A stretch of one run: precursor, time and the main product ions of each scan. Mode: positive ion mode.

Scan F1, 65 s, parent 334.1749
[263.962, 27%]
[251.911, 25%]
[221.087, 24%]
[213.973, 25%]
[203.100, 23%]
[173.095, 25%]
[158.085, 21%]
[155.043, 22%]
[149.056, 100%]
[127.040, 25%]

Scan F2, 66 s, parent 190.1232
[190.125, 100%]
[181.982, 11%]
[171.151, 9%]
[167.984, 21%]
[167.055, 10%]
[149.969, 9%]
[147.061, 13%]
[146.030, 10%]
[144.008, 15%]
[136.074, 9%]

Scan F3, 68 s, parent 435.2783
[394.201, 8%]
[363.002, 8%]
[358.169, 7%]
[265.982, 13%]
[253.879, 9%]
[230.137, 16%]
[229.130, 100%]
[229.103, 9%]
[229.046, 7%]
[149.066, 10%]

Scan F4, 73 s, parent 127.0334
[120.981, 9%]
[105.010, 13%]
[102.971, 18%]
[84.959, 100%]

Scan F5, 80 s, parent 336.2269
[336.231, 100%]
[289.288, 17%]
[275.138, 20%]
[206.113, 33%]
[189.010, 19%]
[188.179, 16%]
[183.075, 18%]
[150.062, 24%]
[128.071, 17%]
[99.989, 24%]

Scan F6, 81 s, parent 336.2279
[336.223, 100%]
[331.217, 23%]
[326.068, 29%]
[285.165, 22%]
[276.880, 18%]
[260.996, 20%]
[207.121, 28%]
[206.118, 66%]
[197.054, 23%]
[169.016, 20%]

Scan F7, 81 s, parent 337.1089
[337.104, 100%]
[327.063, 3%]
[312.246, 4%]
[288.975, 3%]
[276.890, 3%]
[220.136, 3%]
[207.118, 4%]
[206.119, 8%]
[198.994, 5%]
[185.140, 3%]

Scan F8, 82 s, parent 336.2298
[336.227, 100%]
[311.203, 5%]
[263.106, 5%]
[260.968, 6%]
[226.114, 5%]
[224.169, 5%]
[206.118, 22%]
[191.102, 5%]
[150.089, 5%]
[101.078, 4%]

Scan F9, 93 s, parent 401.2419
[380.028, 5%]
[369.012, 5%]
[306.934, 6%]
[264.992, 6%]
[187.144, 21%]
[187.110, 100%]
[180.967, 5%]
[179.006, 6%]
[176.888, 7%]
[175.110, 6%]

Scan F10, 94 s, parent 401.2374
[399.311, 10%]
[399.070, 7%]
[386.168, 7%]
[345.232, 7%]
[303.202, 6%]
[260.041, 7%]
[187.141, 10%]
[187.107, 100%]
[163.070, 9%]
[145.095, 11%]

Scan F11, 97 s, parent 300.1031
[300.101, 100%]
[282.022, 21%]
[257.081, 11%]
[256.078, 28%]
[236.040, 10%]
[215.070, 10%]
[199.027, 14%]
[198.022, 86%]
[163.061, 12%]
[134.059, 13%]

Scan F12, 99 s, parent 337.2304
[337.229, 37%]
[319.200, 6%]
[207.121, 12%]
[206.118, 100%]
[149.060, 8%]

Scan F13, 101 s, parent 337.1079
[337.103, 100%]
[331.216, 4%]
[328.062, 4%]
[326.651, 4%]
[323.133, 5%]
[207.120, 10%]
[206.118, 83%]
[149.061, 12%]
[117.104, 5%]
[105.115, 5%]

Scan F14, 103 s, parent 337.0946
[329.374, 68%]
[294.961, 54%]
[256.951, 70%]
[240.985, 54%]
[210.959, 52%]
[206.116, 100%]
[203.079, 50%]
[180.109, 57%]
[130.064, 70%]
[101.070, 52%]

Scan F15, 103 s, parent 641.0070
[640.998, 100%]
[576.523, 40%]
[566.829, 33%]
[481.065, 30%]
[451.009, 35%]
[432.996, 37%]
[391.955, 33%]
[384.033, 37%]
[251.935, 33%]
[245.942, 41%]

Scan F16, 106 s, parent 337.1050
[337.104, 100%]
[335.212, 3%]
[289.050, 3%]
[269.885, 4%]
[267.160, 4%]
[261.036, 3%]
[258.741, 4%]
[226.962, 3%]
[182.042, 3%]
[120.081, 4%]

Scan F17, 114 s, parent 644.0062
[644.009, 100%]
[641.024, 7%]
[604.213, 5%]
[602.021, 7%]
[557.903, 6%]
[523.660, 5%]
[327.042, 5%]
[261.917, 7%]
[245.128, 5%]
[232.997, 6%]

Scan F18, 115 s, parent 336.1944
[314.828, 21%]
[309.140, 22%]
[261.055, 22%]
[247.141, 25%]
[206.118, 20%]
[184.989, 22%]
[167.106, 20%]
[146.060, 20%]
[121.083, 31%]
[120.083, 100%]

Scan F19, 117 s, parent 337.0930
[296.004, 32%]
[291.975, 51%]
[278.944, 31%]
[277.129, 35%]
[253.079, 36%]
[206.115, 100%]
[196.010, 32%]
[171.149, 35%]
[157.027, 32%]
[146.053, 31%]

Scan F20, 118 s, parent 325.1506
[325.149, 100%]
[306.181, 10%]
[303.130, 13%]
[275.154, 10%]
[210.903, 10%]
[201.014, 15%]
[183.095, 10%]
[181.086, 46%]
[137.067, 14%]
[86.091, 10%]

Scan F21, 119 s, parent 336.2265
[336.229, 100%]
[334.204, 16%]
[334.169, 17%]
[320.150, 24%]
[301.051, 24%]
[229.007, 20%]
[206.118, 19%]
[203.113, 16%]
[177.056, 18%]
[143.119, 22%]

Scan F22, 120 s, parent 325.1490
[316.165, 8%]
[305.983, 8%]
[280.069, 17%]
[272.918, 8%]
[206.086, 8%]
[201.113, 8%]
[198.964, 8%]
[196.891, 9%]
[194.082, 8%]
[181.087, 100%]

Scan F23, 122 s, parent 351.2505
[343.184, 7%]
[333.217, 8%]
[331.034, 8%]
[302.901, 10%]
[247.934, 8%]
[218.158, 8%]
[207.122, 29%]
[206.115, 100%]
[157.098, 7%]
[107.050, 14%]

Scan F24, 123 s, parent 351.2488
[351.246, 46%]
[349.136, 6%]
[332.233, 6%]
[224.176, 15%]
[207.120, 18%]
[206.118, 100%]
[182.086, 6%]
[149.056, 7%]
[148.074, 6%]
[132.103, 6%]

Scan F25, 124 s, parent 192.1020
[192.100, 100%]
[174.064, 10%]
[172.216, 9%]
[170.048, 9%]
[168.114, 11%]
[168.014, 14%]
[167.979, 18%]
[150.092, 11%]
[149.084, 8%]
[105.962, 9%]

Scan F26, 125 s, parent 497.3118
[497.311, 100%]
[451.334, 11%]
[444.997, 14%]
[431.113, 14%]
[377.250, 38%]
[374.757, 11%]
[351.290, 12%]
[324.391, 12%]
[321.199, 11%]
[174.994, 11%]

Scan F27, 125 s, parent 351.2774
[351.278, 74%]
[307.777, 9%]
[243.937, 10%]
[206.116, 100%]
[178.853, 9%]
[171.173, 9%]
[171.110, 8%]
[131.157, 9%]
[128.108, 13%]
[121.064, 9%]

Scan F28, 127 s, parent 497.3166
[497.313, 100%]
[495.225, 12%]
[481.092, 11%]
[402.722, 11%]
[377.258, 36%]
[351.274, 10%]
[302.021, 11%]
[289.923, 11%]
[277.193, 18%]
[129.137, 20%]

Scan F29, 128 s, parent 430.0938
[289.047, 7%]
[255.065, 17%]
[254.060, 100%]
[216.059, 6%]
[214.121, 9%]
[203.102, 5%]
[156.012, 17%]
[148.087, 5%]
[141.062, 6%]
[108.043, 10%]

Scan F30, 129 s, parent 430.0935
[428.469, 9%]
[310.012, 8%]
[260.163, 7%]
[255.066, 8%]
[254.059, 100%]
[229.082, 8%]
[156.013, 44%]
[147.074, 9%]
[142.106, 6%]
[99.054, 18%]

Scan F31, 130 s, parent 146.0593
[146.059, 100%]
[134.063, 5%]
[129.034, 6%]
[128.050, 35%]
[127.040, 6%]
[122.022, 8%]
[118.979, 5%]
[103.050, 5%]
[98.987, 4%]
[91.053, 7%]

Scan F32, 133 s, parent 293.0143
[293.012, 100%]
[291.149, 8%]
[266.074, 10%]
[260.925, 9%]
[192.010, 8%]
[174.052, 7%]
[148.057, 12%]
[139.040, 9%]
[134.059, 7%]
[86.093, 7%]

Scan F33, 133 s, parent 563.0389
[432.681, 5%]
[417.766, 7%]
[311.026, 13%]
[295.010, 13%]
[294.009, 12%]
[293.015, 100%]
[223.109, 5%]
[208.098, 5%]
[156.009, 9%]
[85.023, 7%]

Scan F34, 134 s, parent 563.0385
[430.197, 5%]
[428.946, 5%]
[362.374, 5%]
[295.012, 7%]
[294.017, 12%]
[293.013, 100%]
[292.934, 7%]
[291.119, 5%]
[271.041, 11%]
[247.998, 5%]

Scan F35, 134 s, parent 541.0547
[488.896, 5%]
[476.717, 5%]
[273.026, 8%]
[272.031, 15%]
[271.031, 100%]
[270.983, 5%]
[194.058, 5%]
[157.006, 7%]
[156.009, 34%]
[116.028, 9%]

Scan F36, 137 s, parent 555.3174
[555.323, 100%]
[538.317, 19%]
[537.311, 31%]
[469.432, 11%]
[433.124, 9%]
[413.506, 9%]
[364.421, 9%]
[288.960, 9%]
[225.090, 16%]
[155.117, 17%]

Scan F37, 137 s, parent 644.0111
[644.013, 100%]
[641.001, 12%]
[582.032, 5%]
[492.132, 5%]
[449.791, 5%]
[434.106, 5%]
[374.934, 4%]
[343.130, 5%]
[305.127, 5%]
[243.108, 4%]

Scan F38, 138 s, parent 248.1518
[248.154, 72%]
[230.211, 18%]
[229.199, 14%]
[226.098, 21%]
[226.065, 36%]
[225.091, 100%]
[218.139, 10%]
[178.076, 12%]
[155.116, 46%]
[119.049, 21%]

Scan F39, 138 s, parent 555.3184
[539.300, 33%]
[538.310, 40%]
[537.305, 100%]
[472.947, 32%]
[465.116, 26%]
[421.206, 36%]
[333.103, 26%]
[304.133, 26%]
[225.091, 29%]
[100.077, 35%]

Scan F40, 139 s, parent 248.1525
[248.152, 63%]
[240.142, 9%]
[229.202, 29%]
[226.094, 14%]
[225.091, 100%]
[210.070, 5%]
[155.118, 31%]
[129.140, 7%]
[119.051, 11%]
[112.111, 7%]

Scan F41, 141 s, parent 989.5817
[773.560, 7%]
[602.548, 5%]
[506.015, 5%]
[497.305, 11%]
[496.301, 43%]
[495.295, 100%]
[478.265, 6%]
[466.278, 9%]
[421.210, 5%]
[225.096, 4%]

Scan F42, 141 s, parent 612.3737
[575.591, 9%]
[534.275, 10%]
[496.300, 16%]
[495.298, 36%]
[487.034, 14%]
[394.068, 10%]
[371.076, 10%]
[307.091, 9%]
[270.125, 13%]
[118.085, 100%]

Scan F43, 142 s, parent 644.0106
[644.014, 100%]
[641.005, 14%]
[568.117, 8%]
[509.061, 10%]
[499.222, 8%]
[495.293, 15%]
[437.044, 8%]
[380.709, 8%]
[206.907, 7%]
[108.063, 8%]

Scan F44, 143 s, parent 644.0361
[622.045, 71%]
[602.044, 59%]
[575.079, 55%]
[496.295, 55%]
[437.456, 55%]
[316.099, 64%]
[276.708, 100%]
[222.934, 60%]
[186.081, 52%]
[181.098, 53%]

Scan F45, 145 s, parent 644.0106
[644.011, 100%]
[641.508, 10%]
[641.263, 12%]
[641.012, 10%]
[573.398, 10%]
[531.047, 10%]
[513.237, 9%]
[494.343, 9%]
[342.994, 10%]
[249.085, 9%]

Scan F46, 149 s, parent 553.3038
[553.301, 100%]
[490.294, 8%]
[456.862, 8%]
[430.004, 7%]
[354.241, 8%]
[295.160, 7%]
[242.963, 24%]
[217.081, 12%]
[202.083, 7%]
[100.076, 7%]

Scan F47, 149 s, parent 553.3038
[553.308, 100%]
[440.508, 10%]
[437.204, 12%]
[388.221, 10%]
[312.187, 11%]
[283.126, 10%]
[267.068, 14%]
[228.108, 9%]
[175.069, 14%]
[100.076, 16%]

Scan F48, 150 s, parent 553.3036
[553.302, 100%]
[551.282, 8%]
[497.206, 9%]
[475.223, 7%]
[468.307, 8%]
[381.122, 8%]
[323.659, 8%]
[226.155, 7%]
[181.028, 7%]
[171.151, 17%]

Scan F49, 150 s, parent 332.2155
[245.188, 10%]
[215.130, 12%]
[201.124, 65%]
[193.124, 10%]
[174.133, 12%]
[173.127, 100%]
[149.058, 40%]
[125.095, 12%]
[86.091, 15%]
[81.071, 10%]

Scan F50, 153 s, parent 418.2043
[418.204, 26%]
[363.046, 20%]
[347.068, 17%]
[253.161, 63%]
[237.132, 16%]
[236.129, 100%]
[216.974, 18%]
[176.022, 16%]
[128.984, 15%]
[123.042, 15%]

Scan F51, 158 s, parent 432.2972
[432.297, 100%]
[430.294, 17%]
[423.154, 10%]
[413.107, 10%]
[298.140, 9%]
[211.137, 11%]
[209.084, 12%]
[201.129, 13%]
[175.083, 9%]
[85.024, 15%]

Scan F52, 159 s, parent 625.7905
[624.034, 20%]
[623.032, 83%]
[622.028, 100%]
[558.016, 9%]
[540.004, 18%]
[413.977, 8%]
[393.974, 11%]
[247.932, 7%]
[246.921, 9%]
[245.936, 12%]

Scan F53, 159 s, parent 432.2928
[432.297, 100%]
[415.736, 11%]
[384.444, 9%]
[337.011, 11%]
[322.123, 10%]
[215.190, 9%]
[209.030, 11%]
[204.769, 9%]
[129.064, 9%]
[99.989, 9%]

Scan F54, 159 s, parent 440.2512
[334.927, 20%]
[320.939, 18%]
[294.219, 84%]
[277.195, 42%]
[262.931, 19%]
[229.149, 21%]
[223.148, 23%]
[220.138, 19%]
[206.120, 100%]
[147.043, 76%]

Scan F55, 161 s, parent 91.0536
[91.054, 100%]
[88.023, 12%]

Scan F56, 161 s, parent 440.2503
[438.250, 30%]
[350.136, 26%]
[294.217, 88%]
[277.188, 34%]
[223.150, 21%]
[207.119, 20%]
[206.116, 64%]
[148.048, 24%]
[147.043, 100%]
[86.098, 21%]

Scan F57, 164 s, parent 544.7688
[544.767, 29%]
[542.337, 22%]
[541.335, 26%]
[536.762, 24%]
[536.268, 57%]
[535.761, 100%]
[535.689, 6%]
[450.144, 7%]
[206.119, 8%]
[171.146, 7%]

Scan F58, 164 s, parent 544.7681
[544.764, 8%]
[542.334, 15%]
[541.334, 9%]
[537.768, 8%]
[537.267, 9%]
[536.769, 37%]
[536.267, 62%]
[535.763, 100%]
[325.115, 7%]
[295.099, 11%]

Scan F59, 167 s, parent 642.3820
[622.022, 43%]
[512.250, 34%]
[507.447, 36%]
[456.286, 100%]
[343.190, 44%]
[309.159, 32%]
[242.149, 56%]
[215.154, 32%]
[214.158, 46%]
[187.106, 38%]

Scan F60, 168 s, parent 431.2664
[431.265, 100%]
[429.318, 7%]
[401.493, 6%]
[368.837, 8%]
[308.193, 21%]
[307.192, 55%]
[248.147, 10%]
[211.146, 6%]
[195.115, 10%]
[163.126, 7%]

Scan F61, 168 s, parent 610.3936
[610.391, 75%]
[594.397, 10%]
[593.390, 23%]
[592.386, 100%]
[590.367, 18%]
[448.078, 7%]
[435.272, 8%]
[255.213, 42%]
[161.133, 14%]
[147.119, 11%]

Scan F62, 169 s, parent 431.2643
[431.265, 100%]
[357.717, 6%]
[349.071, 5%]
[308.196, 6%]
[307.188, 43%]
[267.927, 4%]
[262.190, 10%]
[250.138, 5%]
[195.113, 6%]
[161.108, 5%]

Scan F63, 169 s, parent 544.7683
[544.764, 100%]
[538.853, 11%]
[536.261, 32%]
[535.763, 51%]
[457.704, 14%]
[457.214, 18%]
[448.334, 10%]
[280.124, 11%]
[187.111, 16%]
[163.059, 19%]

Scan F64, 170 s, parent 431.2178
[431.221, 100%]
[308.187, 14%]
[307.190, 26%]
[267.170, 22%]
[253.151, 15%]
[250.146, 21%]
[236.130, 23%]
[235.149, 9%]
[137.060, 18%]
[123.044, 9%]

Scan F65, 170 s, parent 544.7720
[544.764, 11%]
[536.762, 16%]
[536.263, 63%]
[535.765, 100%]
[430.328, 6%]
[128.069, 7%]

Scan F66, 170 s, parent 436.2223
[436.227, 100%]
[433.225, 14%]
[419.197, 21%]
[368.992, 14%]
[348.128, 17%]
[337.096, 15%]
[291.061, 25%]
[263.072, 16%]
[146.038, 16%]
[145.027, 15%]

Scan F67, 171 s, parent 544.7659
[537.268, 9%]
[536.766, 11%]
[536.264, 85%]
[535.763, 100%]
[535.675, 9%]
[534.761, 5%]
[430.337, 6%]
[329.082, 4%]
[279.138, 5%]
[163.061, 7%]

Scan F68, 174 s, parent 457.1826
[351.087, 6%]
[340.228, 6%]
[340.053, 5%]
[333.098, 12%]
[332.099, 100%]
[324.695, 5%]
[317.202, 5%]
[314.084, 8%]
[228.074, 7%]
[164.069, 17%]

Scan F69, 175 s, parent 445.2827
[445.281, 100%]
[443.165, 11%]
[354.046, 10%]
[322.209, 15%]
[321.204, 35%]
[320.199, 10%]
[276.205, 15%]
[195.111, 12%]
[180.105, 11%]
[126.090, 9%]

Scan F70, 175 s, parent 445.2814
[445.281, 100%]
[443.164, 11%]
[333.985, 10%]
[322.205, 15%]
[321.209, 59%]
[221.124, 15%]
[207.114, 16%]
[195.091, 13%]
[180.102, 16%]
[137.078, 10%]

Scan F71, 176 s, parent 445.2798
[445.282, 100%]
[322.176, 9%]
[321.206, 30%]
[320.202, 9%]
[304.169, 8%]
[276.209, 18%]
[267.077, 8%]
[213.165, 9%]
[201.096, 14%]
[180.102, 32%]

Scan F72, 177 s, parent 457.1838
[457.179, 11%]
[455.330, 6%]
[454.250, 6%]
[449.173, 5%]
[333.097, 14%]
[333.053, 8%]
[332.099, 100%]
[314.090, 12%]
[272.079, 7%]
[164.073, 7%]

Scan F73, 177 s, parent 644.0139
[644.008, 100%]
[641.012, 20%]
[600.314, 6%]
[559.859, 7%]
[499.238, 6%]
[438.897, 10%]
[350.200, 6%]
[343.153, 6%]
[326.154, 7%]
[323.113, 7%]

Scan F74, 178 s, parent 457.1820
[457.177, 12%]
[437.822, 11%]
[337.718, 10%]
[332.099, 100%]
[309.094, 12%]
[236.076, 11%]
[228.073, 19%]
[180.104, 18%]
[164.072, 15%]
[161.096, 10%]

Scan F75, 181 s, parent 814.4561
[814.461, 100%]
[755.440, 35%]
[754.445, 61%]
[634.407, 18%]
[633.466, 12%]
[592.382, 32%]
[574.376, 33%]
[436.284, 12%]
[384.122, 10%]
[161.098, 14%]

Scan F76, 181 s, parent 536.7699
[529.267, 4%]
[528.769, 11%]
[528.270, 46%]
[527.828, 5%]
[527.763, 100%]
[527.705, 5%]
[516.280, 4%]
[414.338, 4%]
[292.138, 5%]
[180.102, 5%]

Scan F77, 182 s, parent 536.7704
[529.268, 12%]
[528.768, 29%]
[528.266, 66%]
[527.763, 100%]
[526.764, 8%]
[414.333, 11%]
[229.152, 6%]
[181.057, 6%]
[145.051, 6%]
[127.042, 10%]

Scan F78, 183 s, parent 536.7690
[536.765, 10%]
[535.219, 6%]
[529.260, 7%]
[528.768, 15%]
[528.268, 30%]
[527.765, 100%]
[457.716, 6%]
[180.102, 12%]
[163.062, 7%]
[147.119, 8%]

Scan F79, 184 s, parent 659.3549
[659.358, 100%]
[657.339, 17%]
[622.053, 13%]
[333.230, 16%]
[238.117, 12%]
[229.151, 39%]
[229.114, 13%]
[228.099, 20%]
[180.105, 12%]
[157.060, 25%]

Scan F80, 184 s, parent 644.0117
[644.013, 100%]
[641.521, 9%]
[554.137, 10%]
[504.154, 8%]
[472.937, 9%]
[415.967, 8%]
[404.989, 15%]
[291.140, 9%]
[266.954, 9%]
[165.084, 8%]

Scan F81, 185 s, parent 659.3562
[659.361, 100%]
[657.258, 11%]
[637.443, 11%]
[487.172, 11%]
[472.295, 10%]
[420.446, 14%]
[376.227, 15%]
[229.153, 19%]
[175.070, 19%]
[157.067, 11%]

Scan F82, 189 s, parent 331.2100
[331.208, 100%]
[329.192, 18%]
[323.931, 3%]
[246.006, 4%]
[223.080, 3%]
[215.091, 4%]
[177.127, 3%]
[149.062, 7%]
[110.067, 4%]
[85.105, 3%]

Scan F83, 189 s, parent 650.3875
[650.391, 100%]
[647.364, 22%]
[592.391, 21%]
[590.378, 20%]
[574.374, 19%]
[572.358, 19%]
[540.646, 15%]
[337.111, 16%]
[255.214, 17%]
[161.133, 14%]

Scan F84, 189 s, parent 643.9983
[641.512, 100%]
[601.131, 88%]
[502.339, 61%]
[494.173, 61%]
[491.388, 61%]
[481.226, 63%]
[470.573, 61%]
[346.046, 68%]
[255.123, 95%]
[148.055, 57%]

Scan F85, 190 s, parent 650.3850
[650.386, 18%]
[634.384, 21%]
[593.397, 35%]
[592.381, 100%]
[574.372, 33%]
[545.346, 16%]
[435.274, 14%]
[337.107, 13%]
[255.212, 33%]
[161.135, 21%]

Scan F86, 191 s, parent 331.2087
[331.207, 100%]
[329.198, 6%]
[288.069, 4%]
[249.094, 4%]
[242.725, 3%]
[190.088, 4%]
[149.060, 11%]
[125.044, 5%]
[124.077, 5%]
[118.967, 4%]

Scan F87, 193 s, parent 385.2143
[385.212, 98%]
[363.167, 16%]
[315.071, 13%]
[238.162, 16%]
[237.159, 100%]
[221.136, 38%]
[220.133, 74%]
[169.103, 14%]
[149.055, 13%]
[121.064, 20%]

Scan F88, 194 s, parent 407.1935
[407.192, 100%]
[405.030, 9%]
[374.653, 11%]
[338.104, 9%]
[332.007, 9%]
[221.182, 10%]
[217.093, 9%]
[173.074, 10%]
[166.054, 9%]
[120.997, 9%]

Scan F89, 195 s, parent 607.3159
[607.312, 50%]
[605.329, 13%]
[601.344, 10%]
[466.225, 17%]
[441.151, 11%]
[366.152, 10%]
[350.171, 11%]
[344.166, 20%]
[343.164, 100%]
[279.020, 10%]

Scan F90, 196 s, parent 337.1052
[337.104, 100%]
[303.134, 13%]
[302.989, 3%]
[299.051, 3%]
[257.130, 10%]
[229.088, 4%]
[206.116, 3%]
[175.058, 3%]
[86.096, 4%]
[75.976, 3%]

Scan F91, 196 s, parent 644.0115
[644.012, 100%]
[642.219, 8%]
[641.390, 8%]
[640.988, 8%]
[511.182, 8%]
[484.330, 7%]
[337.962, 8%]
[238.064, 7%]
[232.115, 7%]
[120.041, 9%]

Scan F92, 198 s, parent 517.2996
[480.279, 44%]
[463.269, 43%]
[462.266, 100%]
[338.258, 10%]
[337.248, 25%]
[319.247, 23%]
[241.194, 9%]
[213.165, 11%]
[209.131, 10%]
[126.020, 8%]

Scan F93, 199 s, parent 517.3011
[480.274, 26%]
[464.274, 11%]
[463.272, 28%]
[462.269, 100%]
[337.256, 27%]
[319.240, 11%]
[233.133, 13%]
[159.117, 14%]
[145.100, 18%]
[126.020, 23%]

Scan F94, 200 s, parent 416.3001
[416.300, 100%]
[414.281, 19%]
[389.952, 5%]
[339.209, 5%]
[297.970, 5%]
[235.141, 5%]
[219.036, 5%]
[149.133, 10%]
[125.098, 8%]
[123.115, 5%]

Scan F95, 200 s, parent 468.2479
[468.253, 67%]
[465.205, 23%]
[345.168, 30%]
[344.174, 100%]
[343.166, 31%]
[285.161, 19%]
[270.136, 11%]
[211.122, 21%]
[198.116, 12%]
[120.085, 16%]

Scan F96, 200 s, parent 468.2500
[468.246, 100%]
[466.259, 8%]
[345.171, 14%]
[344.173, 54%]
[343.159, 9%]
[286.160, 9%]
[285.160, 29%]
[269.134, 7%]
[212.124, 9%]
[211.119, 8%]

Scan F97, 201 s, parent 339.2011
[337.105, 100%]
[337.055, 11%]
[311.091, 5%]
[302.124, 5%]
[255.163, 5%]
[234.935, 5%]
[207.069, 4%]
[163.097, 6%]
[124.051, 5%]
[84.956, 5%]

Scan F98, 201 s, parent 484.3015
[484.301, 100%]
[448.286, 8%]
[440.287, 12%]
[438.302, 9%]
[381.091, 9%]
[263.086, 8%]
[234.987, 8%]
[234.145, 8%]
[156.077, 13%]
[86.097, 8%]

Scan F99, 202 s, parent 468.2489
[468.244, 46%]
[355.168, 8%]
[345.173, 32%]
[344.173, 100%]
[343.107, 9%]
[285.158, 22%]
[271.143, 11%]
[269.130, 10%]
[229.149, 9%]
[210.115, 9%]

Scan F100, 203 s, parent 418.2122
[418.217, 86%]
[416.305, 17%]
[379.183, 9%]
[295.142, 18%]
[294.137, 100%]
[249.136, 7%]
[235.124, 13%]
[233.111, 8%]
[220.104, 10%]
[219.087, 7%]

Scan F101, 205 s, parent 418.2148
[418.213, 94%]
[295.140, 20%]
[294.136, 100%]
[294.084, 6%]
[293.131, 8%]
[249.140, 21%]
[235.124, 8%]
[234.110, 7%]
[233.108, 5%]
[219.092, 6%]

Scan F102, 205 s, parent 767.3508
[767.350, 58%]
[765.317, 13%]
[643.261, 14%]
[520.195, 39%]
[519.197, 100%]
[435.399, 12%]
[431.023, 12%]
[385.165, 13%]
[343.167, 17%]
[92.959, 12%]

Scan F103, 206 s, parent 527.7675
[527.766, 100%]
[521.566, 8%]
[394.108, 6%]
[394.072, 6%]
[324.024, 6%]
[194.040, 6%]
[163.061, 7%]
[156.081, 8%]
[149.097, 9%]
[120.079, 7%]

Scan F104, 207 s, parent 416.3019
[416.299, 100%]
[321.209, 6%]
[295.144, 10%]
[294.136, 57%]
[235.122, 6%]
[220.095, 7%]
[191.179, 4%]
[148.117, 4%]
[121.096, 4%]
[85.025, 6%]

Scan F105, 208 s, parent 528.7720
[528.773, 100%]
[519.759, 5%]
[511.217, 4%]
[457.717, 4%]
[457.211, 9%]
[211.072, 5%]
[163.062, 7%]
[162.137, 5%]
[161.131, 7%]
[95.030, 4%]

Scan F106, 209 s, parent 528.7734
[528.771, 100%]
[519.765, 3%]
[465.425, 4%]
[457.207, 6%]
[428.106, 4%]
[416.359, 5%]
[163.057, 5%]
[161.132, 4%]
[118.091, 3%]
[91.039, 3%]

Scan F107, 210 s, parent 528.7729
[528.773, 100%]
[520.762, 4%]
[520.276, 3%]
[519.769, 4%]
[492.998, 3%]
[462.754, 3%]
[457.205, 8%]
[416.353, 5%]
[391.710, 3%]
[133.048, 3%]

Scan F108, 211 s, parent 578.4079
[578.405, 100%]
[561.398, 4%]
[560.817, 3%]
[560.400, 9%]
[536.613, 3%]
[536.222, 3%]
[512.202, 3%]
[255.212, 4%]
[181.092, 3%]
[145.103, 3%]

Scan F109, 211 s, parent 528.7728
[528.777, 100%]
[519.744, 4%]
[419.397, 4%]
[397.062, 4%]
[319.057, 4%]
[275.160, 4%]
[271.097, 4%]
[259.083, 6%]
[205.019, 4%]
[131.086, 4%]

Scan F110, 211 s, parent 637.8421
[634.285, 14%]
[622.056, 13%]
[602.026, 13%]
[583.307, 30%]
[565.303, 12%]
[526.205, 12%]
[496.162, 13%]
[230.157, 13%]
[229.154, 100%]
[101.069, 16%]

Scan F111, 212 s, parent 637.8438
[583.315, 24%]
[545.308, 12%]
[529.257, 8%]
[524.274, 10%]
[389.166, 8%]
[230.156, 8%]
[229.153, 100%]
[226.115, 15%]
[132.100, 8%]
[120.082, 8%]

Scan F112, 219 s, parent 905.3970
[905.395, 100%]
[871.413, 2%]
[855.531, 3%]
[767.350, 2%]
[639.238, 4%]
[611.230, 5%]
[597.221, 5%]
[560.245, 2%]
[489.203, 3%]
[263.131, 2%]

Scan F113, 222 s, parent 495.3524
[476.342, 24%]
[465.248, 14%]
[458.326, 21%]
[447.240, 16%]
[441.323, 26%]
[440.312, 100%]
[418.240, 17%]
[417.193, 14%]
[337.256, 19%]
[86.061, 15%]

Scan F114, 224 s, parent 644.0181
[644.010, 100%]
[626.160, 12%]
[582.234, 17%]
[570.156, 16%]
[521.737, 13%]
[501.900, 13%]
[499.175, 13%]
[431.123, 13%]
[378.006, 13%]
[272.069, 12%]

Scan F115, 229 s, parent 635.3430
[635.339, 26%]
[589.299, 38%]
[512.283, 16%]
[510.260, 18%]
[465.229, 22%]
[388.197, 59%]
[387.193, 100%]
[387.134, 17%]
[358.149, 16%]
[299.140, 38%]

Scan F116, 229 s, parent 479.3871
[479.382, 100%]
[461.371, 18%]
[426.346, 12%]
[359.159, 18%]
[341.055, 11%]
[283.147, 13%]
[275.052, 12%]
[270.142, 14%]
[221.133, 15%]
[209.115, 11%]

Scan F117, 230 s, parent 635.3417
[635.339, 44%]
[589.303, 32%]
[511.263, 28%]
[510.262, 16%]
[465.215, 20%]
[388.191, 23%]
[387.193, 100%]
[358.142, 30%]
[357.142, 20%]
[313.160, 16%]

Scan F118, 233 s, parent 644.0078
[644.007, 100%]
[642.250, 13%]
[641.001, 15%]
[498.150, 9%]
[495.133, 11%]
[318.129, 9%]
[303.180, 9%]
[206.083, 9%]
[188.068, 9%]
[165.091, 11%]

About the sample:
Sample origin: Homo sapiens
Instrument: impact
Clinical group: healthy
Time: day 0
Material: feces
Method: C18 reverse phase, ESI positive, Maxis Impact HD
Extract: ethanol-water (9:1)
Study: Malawi Legume Study
MassIVE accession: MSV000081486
